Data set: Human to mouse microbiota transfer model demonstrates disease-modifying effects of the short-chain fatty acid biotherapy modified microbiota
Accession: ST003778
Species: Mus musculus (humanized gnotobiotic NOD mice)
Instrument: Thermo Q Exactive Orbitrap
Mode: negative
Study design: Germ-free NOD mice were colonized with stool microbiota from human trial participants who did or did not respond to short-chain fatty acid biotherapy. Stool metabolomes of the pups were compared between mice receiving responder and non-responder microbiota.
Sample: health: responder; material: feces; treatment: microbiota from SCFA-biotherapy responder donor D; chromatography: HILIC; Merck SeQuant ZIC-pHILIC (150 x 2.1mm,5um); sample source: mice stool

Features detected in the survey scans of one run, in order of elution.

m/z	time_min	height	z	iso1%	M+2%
323.1366	9.61	1.3e6	-	-	-
117.0556	9.61	1.0e6	-	-	-
357.1197	9.61	4.3e5	-	-	-
133.0505	9.63	1.8e6	-	-	-
307.1298	9.63	6.8e5	-	-	-
186.0488	9.63	5.9e5	-	-	-
291.0724	9.63	3.8e5	-	-	-
368.0987	9.63	3.6e5	-	-	-
276.0516	9.63	3.3e5	-	-	-
127.0511	9.63	2.8e5	-	-	-
157.0618	9.63	2.6e5	-	-	-
180.9812	9.64	3.6e5	-	-	-
177.0403	9.66	8.5e5	-	-	-
206.0126	9.66	6.1e5	-	-	-
178.0177	9.66	5.5e5	-	-	-
226.4030	9.66	4.2e5	-	-	-
412.0550	9.66	4.1e5	-	-	-
149.0818	9.66	4.1e5	-	-	-
325.1401	9.66	3.0e5	-	-	-
175.0246	9.67	1.3e6	-	-	-
315.1201	9.67	6.5e5	-	-	-
340.1061	9.67	5.8e5	-	-	-
191.0202	9.67	3.7e5	-	-	-
352.1036	9.67	2.6e5	-	-	-
245.0666	9.69	1.7e6	-	-	-
191.0018	9.69	9.2e5	-	-	-
356.1468	9.69	7.2e5	-	-	-
198.0879	9.69	4.7e5	-	-	-
110.9579	9.69	4.0e5	-	-	-
305.1604	9.70	5.0e5	-	-	-
210.0880	9.70	2.7e5	-	-	-
260.0770	9.70	2.7e5	-	-	-
245.0934	9.72	1.4e6	-	-	-
236.0564	9.72	5.6e5	-	-	-
316.1034	9.72	3.2e5	-	-	-
206.9641	9.74	5.3e5	-	-	-
477.1290	9.74	5.3e5	-	-	-
342.0775	9.74	4.1e5	-	-	-
220.0363	9.74	4.1e5	-	-	-
207.0232	9.74	3.9e5	-	-	-
336.1307	9.74	2.6e5	-	-	-
206.9892	9.75	1.6e6	-	-	-
176.9861	9.75	1.0e6	-	-	-
385.2563	9.75	5.4e5	-	-	-
229.0826	9.75	3.3e5	-	-	-
317.1030	9.77	1.3e6	1	21	-
659.3329	9.77	7.9e5	1	39	-
207.0289	9.77	4.7e5	-	-	-
291.1090	9.77	4.7e5	-	-	-
206.9702	9.77	3.9e5	-	-	-
116.0352	9.77	3.8e5	-	-	-
114.0503	9.77	3.1e5	-	-	-
238.1084	9.77	2.7e5	-	-	-
285.1339	9.77	2.6e5	-	-	-
436.9818	9.77	2.5e5	-	-	-
333.0974	9.78	7.6e5	-	-	-
375.1193	9.78	4.9e5	-	-	-
533.2570	9.78	4.3e5	-	-	-
149.0454	9.78	3.8e5	-	-	-
216.0597	9.78	3.2e5	-	-	-
376.1197	9.78	2.9e5	-	-	-
200.0564	9.80	1.8e6	-	-	-
154.0509	9.80	1.8e6	-	-	-
229.1082	9.80	1.0e6	-	-	-
220.0645	9.80	6.9e5	-	-	-
173.0646	9.80	6.8e5	-	-	-
342.1668	9.80	5.7e5	-	-	-
253.0829	9.80	4.6e5	-	-	-
505.7433	9.80	4.6e5	-	-	-
207.0130	9.80	3.8e5	-	-	-
147.0570	9.81	3.9e5	-	-	-
348.0928	9.81	2.7e5	-	-	-
298.0929	9.81	2.7e5	-	-	-
220.0823	9.83	1.5e6	1	16	-
258.0513	9.83	9.4e5	-	-	-
408.1770	9.83	4.6e5	-	-	-
284.1133	9.83	3.1e5	-	-	-
469.0759	9.84	7.4e5	-	-	-
327.0437	9.84	5.5e5	-	-	-
324.0227	9.84	3.6e5	-	-	-
279.0384	9.86	8.1e5	-	-	-
193.0173	9.86	4.9e5	-	-	-
228.0510	9.86	3.4e5	-	-	-
414.1393	9.86	2.7e5	-	-	-
251.1033	9.87	1.5e6	1	15	-
306.0575	9.87	1.1e6	-	-	-
321.0822	9.87	4.3e5	-	-	-
281.0353	9.87	4.0e5	-	-	-
334.1142	9.87	3.9e5	-	-	-
233.0124	9.87	3.3e5	-	-	-
194.0455	9.87	3.3e5	-	-	-
85.0294	9.87	2.6e5	-	-	-
265.0442	9.89	1.4e6	-	-	-
303.1572	9.89	9.1e5	-	-	-
181.0175	9.89	5.1e5	-	-	-
249.0073	9.89	4.8e5	-	-	-
408.1411	9.89	3.4e5	-	-	-
214.0450	9.89	3.4e5	-	-	-
204.0646	9.89	3.4e5	-	-	-
305.0362	9.89	3.3e5	-	-	-
167.0018	9.89	3.1e5	-	-	-
259.1183	9.90	1.5e6	-	-	-
147.0449	9.90	1.1e6	-	-	-
336.1085	9.90	9.2e5	-	-	-
493.0976	9.90	7.7e5	-	-	-
284.0537	9.90	6.2e5	-	-	-
186.9705	9.90	5.5e5	-	-	-
282.0287	9.90	4.5e5	-	-	-
215.1035	9.90	3.7e5	-	-	-
156.0776	9.90	2.7e5	-	-	-
412.1242	9.90	2.6e5	-	-	-
240.0876	9.92	1.5e6	-	-	-
361.1136	9.92	1.3e6	1	21	-
184.0725	9.92	7.1e5	-	-	-
246.0451	9.92	6.8e5	-	-	-
183.1024	9.92	3.9e5	-	-	-
270.0614	9.92	3.3e5	-	-	-
237.0878	9.92	3.1e5	-	-	-
174.0987	9.93	2.3e6	-	-	-
244.0824	9.93	1.9e6	-	-	-
327.0718	9.93	1.5e6	1	16	-
310.0957	9.95	1.6e6	-	-	-
216.0335	9.95	1.1e6	-	-	-
275.0773	9.95	6.2e5	-	-	-
241.0723	9.95	6.1e5	-	-	-
485.1776	9.95	3.6e5	-	-	-
355.1982	9.95	2.6e5	-	-	-
167.0348	9.96	8.7e5	-	-	-
569.1106	9.96	6.4e5	-	-	-
284.0781	9.96	5.0e5	-	-	-
225.0513	9.96	3.8e5	-	-	-
165.0226	9.98	2.5e6	-	-	-
254.1231	9.98	1.5e6	-	-	-
248.0581	9.98	3.5e5	-	-	-
148.0615	9.98	2.6e5	-	-	-
439.0655	9.98	2.5e5	-	-	-
122.0659	9.99	8.7e5	-	-	-
158.0457	9.99	7.9e5	-	-	-
323.0772	9.99	6.4e5	-	-	-
530.1285	9.99	5.3e5	-	-	-
358.1730	9.99	4.0e5	-	-	-
334.0601	9.99	2.9e5	-	-	-
835.8722	9.99	2.8e5	-	-	-
231.1347	9.99	2.7e5	-	-	-
278.0893	9.99	2.7e5	-	-	-
213.0406	9.99	2.6e5	-	-	-
173.0817	10.01	1.3e6	-	-	-
268.0942	10.01	9.5e5	-	-	-
204.9809	10.01	7.7e5	-	-	-
275.1017	10.01	7.1e5	-	-	-
129.0192	10.01	5.0e5	-	-	-
209.9958	10.01	3.6e5	-	-	-
301.1046	10.01	3.5e5	-	-	-
135.0449	10.01	3.0e5	-	-	-
174.0559	10.01	2.9e5	-	-	-
228.9785	10.02	2.0e6	-	-	-
357.2503	10.02	9.9e5	-	-	-
206.9807	10.02	9.9e5	-	-	-
198.0771	10.02	9.7e5	-	-	-
207.0170	10.02	7.8e5	-	-	-
265.1191	10.02	7.5e5	-	-	-
245.0777	10.04	1.8e6	1	13	-
235.0821	10.04	1.3e6	-	-	-
174.0406	10.04	1.0e6	-	-	-
399.1879	10.04	5.3e5	-	-	-
201.1132	10.05	9.3e5	-	-	-
180.0664	10.05	4.0e5	-	-	-
448.1527	10.05	3.1e5	-	-	-
294.0979	10.05	3.0e5	-	-	-
268.9971	10.07	2.8e5	-	-	-
321.1091	10.07	2.7e5	-	-	-
327.1314	10.08	1.2e6	1	19	-
410.0757	10.08	1.1e6	-	-	-
290.1246	10.08	7.7e5	-	-	-
223.0821	10.08	7.5e5	-	-	-
343.1509	10.08	3.8e5	-	-	-
135.0662	10.08	3.7e5	-	-	-
379.1506	10.08	3.6e5	-	-	-
347.1251	10.08	3.2e5	-	-	-
193.0717	10.08	3.1e5	-	-	-
539.3229	10.08	2.9e5	-	-	-
301.0561	10.08	2.8e5	-	-	-
332.0773	10.10	2.7e6	1	21	-
206.9647	10.10	5.0e5	-	-	-
495.1819	10.10	3.9e5	-	-	-
268.9712	10.10	3.7e5	-	-	-
387.1406	10.10	3.5e5	-	-	-
277.1298	10.10	3.2e5	-	-	-
365.1533	10.10	3.1e5	-	-	-
487.3045	10.10	3.0e5	-	-	-
339.1181	10.10	2.9e5	-	-	-
285.1091	10.11	9.3e5	-	-	-
331.1023	10.11	4.7e5	-	-	-
291.0723	10.11	3.5e5	-	-	-
351.1193	10.11	3.2e5	-	-	-
202.0411	10.13	6.1e5	-	-	-
263.0775	10.13	5.6e5	-	-	-
149.0717	10.13	5.3e5	-	-	-
267.0175	10.13	4.4e5	-	-	-
159.0660	10.13	3.4e5	-	-	-
